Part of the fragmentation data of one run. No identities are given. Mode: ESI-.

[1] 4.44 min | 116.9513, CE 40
mz_values <- c(99.9245, 100.9248, 116.9546)
intensity_values <- c(100, 9, 5)

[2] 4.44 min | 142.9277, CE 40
mz_values <- c(51.6249, 59.5594, 67.3161, 73.2518, 75.0075, 94.8037, 99.9242, 113.9247, 123.6409)
intensity_values <- c(13, 15, 11, 11, 100, 12, 16, 18, 12)

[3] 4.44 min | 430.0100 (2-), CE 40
mz_values <- c(78.9578, 131.4384, 144.5542, 148.4942, 152.4319, 170.0344, 220.0227, 220.0489, 368.4787, 580.3857)
intensity_values <- c(89, 27, 26, 30, 25, 30, 86, 100, 28, 32)

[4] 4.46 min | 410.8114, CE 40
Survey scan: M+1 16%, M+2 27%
mz_values <- c(92.9188, 136.9083, 145.0305, 153.9892, 297.2881, 304.8365)
intensity_values <- c(62, 100, 46, 42, 38, 42)

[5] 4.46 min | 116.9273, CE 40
mz_values <- c(99.9245, 100.9246, 116.9276)
intensity_values <- c(17, 1, 100)

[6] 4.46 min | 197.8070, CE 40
mz_values <- c(61.9871, 87.9240, 98.9553, 103.9189, 108.9137, 108.9342, 114.9503, 122.8929, 123.9008, 141.9111, 142.9453, 160.8411, 162.8379, 169.9061, 170.9408, 197.8071)
intensity_values <- c(3, 5, 5, 52, 3, 3, 4, 24, 11, 13, 6, 36, 100, 11, 4, 73)

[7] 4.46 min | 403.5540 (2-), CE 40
mz_values <- c(78.9577, 105.9831, 123.6667, 218.2906, 267.2322, 289.8851, 480.7125, 557.2213, 689.0994, 740.8606)
intensity_values <- c(34, 11, 9, 100, 58, 9, 11, 12, 10, 11)

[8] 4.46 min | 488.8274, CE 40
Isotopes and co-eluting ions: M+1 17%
mz_values <- c(50.3208, 52.0543, 52.4362, 54.1368, 84.2570, 169.4468, 218.6462, 233.1946, 261.6264, 352.8578, 395.5082)
intensity_values <- c(11, 11, 11, 11, 12, 12, 100, 11, 12, 25, 13)

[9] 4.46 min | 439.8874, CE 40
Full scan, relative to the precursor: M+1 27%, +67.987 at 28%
mz_values <- c(68.9662, 92.0973, 104.0855, 167.1161, 224.8188)
intensity_values <- c(66, 67, 68, 70, 100)

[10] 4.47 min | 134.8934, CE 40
mz_values <- c(75.0075, 87.0074, 99.9244, 134.8934)
intensity_values <- c(4, 2, 5, 100)

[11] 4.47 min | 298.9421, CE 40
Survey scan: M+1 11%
mz_values <- c(75.0764, 79.9563, 276.9507, 298.9420)
intensity_values <- c(6, 16, 7, 100)

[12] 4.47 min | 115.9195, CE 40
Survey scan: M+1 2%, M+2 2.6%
mz_values <- c(99.9247, 115.9197)
intensity_values <- c(84, 100)

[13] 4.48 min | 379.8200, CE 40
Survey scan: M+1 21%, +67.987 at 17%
mz_values <- c(56.1102, 221.2900, 283.8389, 326.9075)
intensity_values <- c(29, 100, 63, 32)

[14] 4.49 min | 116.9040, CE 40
mz_values <- c(99.9246, 100.9247, 116.9033)
intensity_values <- c(100, 8, 7)

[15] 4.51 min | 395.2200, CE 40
mz_values <- c(80.0766, 102.9474, 131.1765, 146.9373, 190.9267, 222.8441, 224.8127, 227.2006, 382.1970)
intensity_values <- c(26, 47, 28, 50, 52, 33, 74, 100, 33)

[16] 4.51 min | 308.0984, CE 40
mz_values <- c(87.0075, 87.9240, 98.9884, 103.9188, 158.9771, 161.8707, 173.8685, 175.8493, 181.8966, 183.9125, 193.8606, 195.8759, 239.9016, 243.8797, 249.8093, 257.9137, 261.8907, 289.8852)
intensity_values <- c(44, 30, 11, 72, 14, 14, 13, 16, 20, 38, 34, 25, 17, 92, 21, 15, 100, 15)

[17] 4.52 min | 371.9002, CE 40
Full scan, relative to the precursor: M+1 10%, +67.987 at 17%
mz_values <- c(60.0737, 87.9252, 104.1278, 155.0825, 197.1811, 203.8932, 235.9250)
intensity_values <- c(35, 33, 32, 34, 34, 36, 100)

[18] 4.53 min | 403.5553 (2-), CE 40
mz_values <- c(58.4485, 59.3769, 77.7374, 78.9579, 92.8696, 144.5838, 152.9950, 206.2133, 220.0974, 234.1309, 266.3297, 267.2325, 301.9082, 476.5009, 572.4514)
intensity_values <- c(17, 17, 14, 62, 16, 20, 25, 18, 100, 16, 20, 100, 17, 20, 16)

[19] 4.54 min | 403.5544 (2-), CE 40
mz_values <- c(63.8661, 75.3753, 78.9579, 99.5674, 104.7780, 152.9952, 163.1704, 218.9826, 240.3687, 267.2318, 373.1919)
intensity_values <- c(12, 12, 46, 12, 13, 19, 14, 100, 13, 90, 16)

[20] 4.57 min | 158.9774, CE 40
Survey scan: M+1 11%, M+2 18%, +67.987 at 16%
mz_values <- c(70.9976, 86.9924, 97.0646, 102.9874, 114.9876, 127.8687, 130.9824, 131.9836, 141.8666, 158.9777)
intensity_values <- c(4, 13, 5, 36, 5, 8, 100, 6, 4, 7)

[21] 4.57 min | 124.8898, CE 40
mz_values <- c(69.0332, 97.0282, 124.8906)
intensity_values <- c(30, 34, 100)

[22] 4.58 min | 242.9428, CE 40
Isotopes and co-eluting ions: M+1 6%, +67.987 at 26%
mz_values <- c(115.9204, 116.9272, 118.9648, 122.8926, 146.9600, 153.1533, 174.9550, 220.9171)
intensity_values <- c(4, 5, 12, 4, 77, 5, 100, 18)

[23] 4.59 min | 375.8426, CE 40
mz_values <- c(149.8306, 157.9684, 183.9120, 221.0103, 221.0365)
intensity_values <- c(34, 40, 100, 83, 99)

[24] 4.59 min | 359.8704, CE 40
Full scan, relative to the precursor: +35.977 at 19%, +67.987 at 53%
mz_values <- c(105.0150, 194.0430, 219.0865)
intensity_values <- c(13, 13, 100)

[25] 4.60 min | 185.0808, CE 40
mz_values <- c(96.9587, 99.9246, 110.8946, 116.9272, 117.9274, 138.8898, 140.8988, 141.0907, 156.8938, 156.9541, 166.9097)
intensity_values <- c(3, 5, 3, 100, 7, 6, 13, 3, 17, 3, 3)

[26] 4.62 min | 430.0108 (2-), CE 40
mz_values <- c(74.2788, 78.9577, 129.6636, 219.9269, 233.8586, 644.1658, 663.4478, 695.4276, 699.8585)
intensity_values <- c(17, 72, 18, 100, 20, 22, 22, 20, 21)

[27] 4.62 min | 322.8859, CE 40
mz_values <- c(103.9008, 146.9600, 158.1521, 160.8398, 221.2752)
intensity_values <- c(32, 40, 30, 38, 100)

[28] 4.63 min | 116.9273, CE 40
mz_values <- c(73.0280, 99.9245, 100.9246, 116.9276)
intensity_values <- c(1, 17, 1, 100)

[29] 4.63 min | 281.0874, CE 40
mz_values <- c(103.9188, 134.8927, 164.9296, 224.8034)
intensity_values <- c(100, 40, 64, 69)

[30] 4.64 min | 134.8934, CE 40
mz_values <- c(75.0075, 99.9244, 117.9181, 134.8934)
intensity_values <- c(1, 5, 1, 100)

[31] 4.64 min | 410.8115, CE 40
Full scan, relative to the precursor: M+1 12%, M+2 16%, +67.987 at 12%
mz_values <- c(70.9948, 105.0589, 112.1069, 121.1039, 136.9084, 205.0412, 211.9566, 252.8305, 257.1143, 397.6844)
intensity_values <- c(54, 63, 55, 69, 100, 58, 68, 83, 64, 68)

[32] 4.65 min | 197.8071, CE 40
mz_values <- c(87.9237, 103.9190, 114.9502, 122.8927, 123.9009, 141.9114, 142.9454, 160.8410, 162.8380, 169.9065, 197.8072)
intensity_values <- c(4, 41, 4, 24, 10, 12, 5, 39, 100, 9, 82)

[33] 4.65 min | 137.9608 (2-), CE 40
mz_values <- c(71.8104, 79.7703, 95.0122, 110.8950, 111.0076, 120.1047, 129.3707, 132.9912, 213.0033, 218.6571, 221.1615)
intensity_values <- c(11, 11, 11, 28, 20, 10, 10, 14, 12, 100, 10)

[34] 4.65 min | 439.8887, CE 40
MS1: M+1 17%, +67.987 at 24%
mz_values <- c(124.2581, 165.4000, 218.6220, 218.6836, 224.7972, 224.8203, 235.9249)
intensity_values <- c(53, 49, 65, 47, 87, 59, 100)

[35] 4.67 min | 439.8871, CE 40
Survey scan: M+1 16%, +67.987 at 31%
mz_values <- c(56.1028, 60.5947, 91.8442, 212.6809, 218.6453, 224.8105, 235.9248, 399.4492)
intensity_values <- c(46, 37, 44, 44, 83, 100, 62, 51)

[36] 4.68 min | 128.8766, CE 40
mz_values <- c(61.9873, 68.9972, 85.0284, 99.9247, 113.9247, 113.9950, 128.8772)
intensity_values <- c(100, 31, 94, 89, 34, 47, 53)

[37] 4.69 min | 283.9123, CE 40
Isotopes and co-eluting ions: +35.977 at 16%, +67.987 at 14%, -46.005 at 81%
mz_values <- c(128.0789, 179.9015, 181.9167, 183.9124, 219.9627, 255.9167, 265.8280)
intensity_values <- c(14, 22, 56, 20, 100, 20, 32)

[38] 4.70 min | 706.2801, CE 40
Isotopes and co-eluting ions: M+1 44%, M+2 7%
mz_values <- c(102.0542, 128.0340, 129.8410, 137.0658, 146.0443, 341.0910, 397.6750, 609.2512)
intensity_values <- c(13, 100, 11, 9, 22, 9, 12, 71)

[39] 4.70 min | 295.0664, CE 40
mz_values <- c(130.9821, 158.9777, 192.7975, 282.8313)
intensity_values <- c(51, 100, 36, 40)

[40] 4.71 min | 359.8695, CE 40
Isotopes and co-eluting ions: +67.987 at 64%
mz_values <- c(53.3120, 54.5831, 63.8051, 98.3573, 103.9191, 106.7356, 111.4614, 145.6873, 151.5946, 163.7833, 188.6376, 221.5768, 234.8055)
intensity_values <- c(20, 23, 27, 22, 31, 24, 23, 22, 25, 22, 24, 100, 24)

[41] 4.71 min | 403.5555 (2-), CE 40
mz_values <- c(62.6753, 63.6290, 75.2638, 77.7220, 78.9576, 86.7953, 87.7364, 89.4071, 130.3950, 133.8104, 141.7158, 181.0767, 206.9748, 216.7580, 221.2945, 267.2325, 306.3687, 367.7337, 395.9984, 516.3983, 599.7103, 764.8843)
intensity_values <- c(16, 18, 17, 15, 55, 19, 15, 19, 18, 17, 17, 19, 20, 18, 62, 100, 19, 19, 17, 19, 18, 18)

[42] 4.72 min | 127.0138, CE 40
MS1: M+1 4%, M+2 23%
mz_values <- c(71.0126, 86.0236, 98.8947, 99.0073, 100.0393, 127.0136)
intensity_values <- c(4, 13, 4, 3, 8, 100)

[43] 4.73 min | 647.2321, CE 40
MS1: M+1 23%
mz_values <- c(67.0876, 99.9418, 128.0342, 146.0446, 153.8659, 156.8182, 179.0319, 319.7180, 647.2307)
intensity_values <- c(12, 11, 100, 18, 11, 11, 11, 15, 29)

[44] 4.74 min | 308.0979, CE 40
mz_values <- c(61.0024, 87.0075, 87.9241, 90.9839, 103.9188, 163.8844, 170.0443, 181.8957, 183.9116, 193.8601, 224.8011, 224.8234, 239.9034, 243.8786, 257.9132, 261.8902)
intensity_values <- c(23, 87, 38, 23, 71, 25, 22, 37, 62, 36, 38, 33, 26, 95, 25, 100)

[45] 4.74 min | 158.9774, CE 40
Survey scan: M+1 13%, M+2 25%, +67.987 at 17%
mz_values <- c(68.9945, 70.9976, 86.9923, 92.9945, 97.0648, 102.9874, 114.9875, 127.8691, 130.9824, 131.9838, 158.9777)
intensity_values <- c(4, 5, 11, 3, 6, 38, 5, 4, 100, 6, 5)

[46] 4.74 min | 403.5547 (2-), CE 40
mz_values <- c(78.9575, 85.5619, 134.0452, 135.6571, 205.2118, 221.5153, 267.2325, 357.8713, 659.0375)
intensity_values <- c(69, 17, 21, 17, 16, 63, 100, 17, 21)

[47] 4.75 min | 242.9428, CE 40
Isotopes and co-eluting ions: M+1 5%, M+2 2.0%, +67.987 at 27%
mz_values <- c(87.0074, 116.9272, 118.9650, 146.9600, 174.9550)
intensity_values <- c(6, 4, 17, 77, 100)

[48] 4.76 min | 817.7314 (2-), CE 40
mz_values <- c(113.0231, 140.0105, 179.0550, 182.0213, 220.1113, 221.0661, 242.0429, 383.1209, 506.1247, 545.1718, 627.6855, 636.6913, 650.1682, 657.6941, 658.1997, 668.1850, 708.7033, 767.7219, 768.2256, 817.7297, 992.2922, 1136.3208)
intensity_values <- c(11, 58, 8, 21, 25, 14, 17, 12, 12, 8, 9, 10, 7, 42, 10, 15, 9, 98, 47, 100, 14, 7)

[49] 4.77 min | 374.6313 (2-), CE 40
mz_values <- c(81.8130, 92.2247, 102.0556, 128.0343, 144.6381, 146.0446, 179.7360, 219.2234, 219.2491, 315.3687, 365.6255, 366.1291, 366.1875, 494.3214, 496.6812)
intensity_values <- c(22, 18, 28, 97, 21, 43, 20, 100, 50, 19, 92, 24, 20, 22, 25)

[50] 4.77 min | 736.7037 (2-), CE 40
mz_values <- c(119.9134, 137.7330, 140.0102, 182.0218, 182.3909, 220.9461, 220.9722, 242.0429, 264.7298, 283.6591, 506.1345, 546.6558, 573.5465, 576.6666, 686.6937, 736.7036)
intensity_values <- c(15, 15, 49, 33, 14, 29, 57, 23, 18, 15, 24, 21, 17, 85, 100, 85)

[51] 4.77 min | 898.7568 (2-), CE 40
mz_values <- c(140.0106, 142.1804, 158.5345, 161.0448, 182.0206, 221.0672, 242.0434, 303.4439, 383.1202, 429.7240, 441.0419, 694.5718, 708.7030, 717.7165, 738.7256, 739.2234, 848.7487, 849.2427, 889.7540, 898.7579, 992.2889, 1642.3120)
intensity_values <- c(47, 8, 7, 10, 17, 11, 15, 17, 10, 8, 8, 12, 11, 12, 30, 19, 100, 40, 10, 97, 11, 10)

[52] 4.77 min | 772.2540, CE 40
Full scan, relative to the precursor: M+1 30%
mz_values <- c(66.2392, 82.4624, 168.0277, 185.0526, 192.7409, 219.5910, 540.1556)
intensity_values <- c(18, 17, 16, 17, 17, 100, 17)

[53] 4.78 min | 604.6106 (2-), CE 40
mz_values <- c(96.9682, 111.0185, 121.4294, 128.0345, 134.0459, 138.0663, 158.9242, 211.0010, 221.7000, 346.0473, 604.6095, 717.1268)
intensity_values <- c(28, 29, 8, 12, 86, 20, 8, 29, 37, 8, 100, 8)

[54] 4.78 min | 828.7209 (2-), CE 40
mz_values <- c(120.4896, 140.0106, 143.6605, 224.8119, 309.0737, 495.3229, 718.6903, 719.1938, 719.6945, 768.6998, 769.1987, 819.7101, 828.7120)
intensity_values <- c(8, 41, 9, 16, 9, 10, 100, 27, 11, 46, 24, 13, 56)

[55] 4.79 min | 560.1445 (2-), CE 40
mz_values <- c(78.9577, 88.0388, 96.9684, 111.0186, 127.0493, 128.0334, 158.9241, 176.9342, 217.8357, 217.8623, 238.1186, 272.9577, 282.1094, 305.0162, 323.0278, 371.1558, 384.9842, 402.9937, 532.2230, 551.1349, 560.1440, 717.2964)
intensity_values <- c(57, 4, 9, 10, 2, 4, 27, 3, 4, 8, 3, 9, 2, 3, 5, 4, 6, 12, 4, 6, 100, 7)

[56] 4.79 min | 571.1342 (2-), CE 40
mz_values <- c(96.9686, 111.0185, 134.0459, 150.0409, 158.9243, 203.0915, 222.9112, 234.4351, 261.3257, 265.9905, 402.9918, 413.6003, 571.1329, 692.0540)
intensity_values <- c(9, 15, 34, 13, 14, 5, 14, 5, 5, 5, 5, 7, 100, 6)

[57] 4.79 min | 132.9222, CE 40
mz_values <- c(75.0075, 100.9324, 107.0350, 115.9194, 116.9196, 132.9221)
intensity_values <- c(5, 4, 5, 100, 9, 12)

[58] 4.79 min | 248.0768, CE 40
mz_values <- c(72.0554, 112.9843, 181.8971, 201.8785, 229.8735)
intensity_values <- c(10, 100, 15, 22, 12)

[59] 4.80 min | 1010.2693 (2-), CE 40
mz_values <- c(140.0104, 182.0214, 221.0665, 221.0950, 242.0426, 268.0592, 383.1201, 545.1705, 951.2515, 960.2655, 960.7612, 992.2622, 992.7554, 1001.2625, 1001.4977, 1001.7591, 1002.2640, 1010.2687, 1316.3752, 1478.4495, 1479.4349, 1760.4631)
intensity_values <- c(48, 14, 5, 5, 15, 4, 4, 2, 4, 17, 11, 7, 3, 37, 3, 19, 4, 100, 2, 4, 4, 3)

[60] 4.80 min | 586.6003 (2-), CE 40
mz_values <- c(90.8119, 92.1429, 95.5912, 96.9678, 111.0186, 145.0496, 150.0416, 151.6746, 158.9251, 230.8535, 272.8638, 303.4333, 303.4668, 402.9922, 456.9106, 463.9400, 557.6923, 564.6091, 695.3294, 1002.8911)
intensity_values <- c(23, 30, 24, 26, 44, 22, 51, 22, 45, 62, 26, 55, 33, 51, 33, 32, 28, 100, 27, 28)

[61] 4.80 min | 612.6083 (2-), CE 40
mz_values <- c(96.9679, 107.0353, 111.0182, 121.7003, 134.0457, 156.5221, 210.9989, 217.6576, 217.7187, 224.8008, 224.8226, 612.6063, 921.0767, 960.5001)
intensity_values <- c(21, 10, 37, 10, 100, 11, 24, 18, 15, 15, 22, 82, 13, 13)

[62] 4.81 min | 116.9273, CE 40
mz_values <- c(73.0282, 99.9245, 100.9246, 116.9276)
intensity_values <- c(1, 17, 1, 100)

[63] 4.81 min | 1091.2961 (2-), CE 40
mz_values <- c(182.0207, 221.0656, 242.0427, 268.0585, 303.4409, 383.1195, 881.2474, 1010.7852, 1031.7974, 1032.2797, 1032.7815, 1041.2833, 1041.7906, 1042.3047, 1073.2855, 1073.7904, 1082.2894, 1082.7871, 1083.2948, 1091.2958, 1312.8546, 1640.4943)
intensity_values <- c(15, 4, 15, 5, 3, 4, 5, 3, 3, 4, 3, 16, 8, 3, 7, 5, 37, 25, 6, 100, 2, 5)

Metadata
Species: Edwardsiella tarda
Instrument: Agilent 6470A
Run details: material: Bacterial cells; medium: M9 minimal medium; strain: ATCC 15947; time: 5 h; treatment: control (no arginine); sample source: Wild-type
Dataset: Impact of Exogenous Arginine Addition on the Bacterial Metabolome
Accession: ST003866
